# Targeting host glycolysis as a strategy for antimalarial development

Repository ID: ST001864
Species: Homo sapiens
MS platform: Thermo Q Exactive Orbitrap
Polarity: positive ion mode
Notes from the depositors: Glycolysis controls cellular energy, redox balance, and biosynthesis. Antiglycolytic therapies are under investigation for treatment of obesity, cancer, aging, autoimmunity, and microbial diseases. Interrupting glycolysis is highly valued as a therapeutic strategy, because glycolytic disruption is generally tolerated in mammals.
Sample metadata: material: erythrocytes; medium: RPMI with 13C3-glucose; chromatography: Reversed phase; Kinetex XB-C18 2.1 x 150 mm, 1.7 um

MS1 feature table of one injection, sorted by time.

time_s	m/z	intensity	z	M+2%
61	85.029	2.3e5	-	-
61	91.028	2.2e5	-	-
61	190.021	2.1e5	-	-
61	263.010	2.0e5	-	-
61	168.026	1.9e5	-	-
61	172.181	1.8e5	-	-
61	66.020	1.7e5	-	-
61	108.558	1.5e5	-	-
61	145.010	1.5e5	-	-
61	162.974	1.4e5	-	-
61	200.041	1.4e5	-	-
61	250.934	1.2e5	-	-
61	156.975	1.1e5	-	-
62	159.014	3.0e5	-	-
62	161.030	2.9e5	-	-
62	149.030	2.8e5	-	-
62	184.970	2.8e5	-	-
62	177.025	2.8e5	-	-
62	157.170	2.7e5	-	-
62	285.155	2.4e5	-	-
62	134.996	2.4e5	-	-
62	115.012	2.2e5	-	-
62	120.981	2.2e5	-	-
62	257.977	2.2e5	-	-
62	89.546	2.1e5	-	-
62	124.025	2.1e5	-	-
62	170.030	2.1e5	-	-
62	158.012	2.1e5	-	-
62	234.961	2.0e5	-	-
62	288.956	1.9e5	-	-
62	175.045	1.7e5	-	-
62	214.005	1.6e5	-	-
62	132.051	1.6e5	-	-
62	154.005	1.6e5	-	-
62	245.995	1.4e5	-	-
62	234.181	1.3e5	-	-
62	204.051	1.3e5	-	-
62	209.934	1.2e5	-	-
62	186.634	1.2e5	-	-
62	199.093	1.2e5	-	-
62	268.948	1.8e5	-	-
63	245.079	2.6e5	-	-
63	223.054	1.8e5	-	-
63	350.886	1.6e5	-	-
63	82.541	1.6e5	-	-
63	284.934	1.0e5	-	-
64	220.931	3.0e5	-	-
64	402.899	2.6e5	-	-
64	171.099	2.2e5	-	-
64	470.887	1.8e5	-	-
64	386.925	1.8e5	-	-
64	486.861	1.8e5	-	-
64	191.077	1.8e5	-	-
64	418.874	1.6e5	-	-
64	408.919	1.5e5	-	-
64	554.848	1.4e5	-	-
64	103.000	1.3e5	-	-
64	173.078	1.1e5	-	-
65	660.804	2.9e5	-	-
65	576.843	2.2e5	-	-
65	340.932	2.2e5	-	-
65	492.881	2.2e5	-	-
65	644.830	1.8e5	-	-
65	728.791	1.7e5	-	-
65	812.752	1.7e5	-	-
65	526.827	1.5e5	-	-
65	542.801	1.3e5	-	-
65	594.814	1.2e5	-	-
65	336.844	2.4e5	-	-
65	744.765	2.3e5	-	-
65	692.752	2.2e5	-	-
65	404.828	2.2e5	-	-
65	760.740	2.1e5	-	-
65	624.765	1.9e5	-	-
65	474.813	1.8e5	-	-
65	776.713	1.6e5	-	-
65	828.727	1.5e5	-	-
65	488.790	1.4e5	-	-
65	610.788	1.2e5	-	-
65	694.749	1.1e5	-	-
65	746.761	9.6e4	-	-
65	309.204	8.3e4	-	-
66	556.778	1.9e5	-	-
66	169.095	1.4e5	-	-
66	708.726	1.3e5	-	-
66	362.926	1.2e5	-	-
66	734.811	9.5e4	-	-
67	253.120	2.4e5	-	-
67	514.875	1.9e5	-	-
67	666.824	1.8e5	-	-
67	171.053	1.7e5	-	-
67	255.063	1.5e5	-	-
67	344.984	2.7e5	-	-
67	108.949	2.7e5	-	-
67	846.629	2.6e5	-	-
67	750.785	2.6e5	-	-
67	153.100	2.2e5	-	-
67	852.719	2.2e5	-	-
67	498.806	2.1e5	-	-
67	768.758	2.1e5	-	-
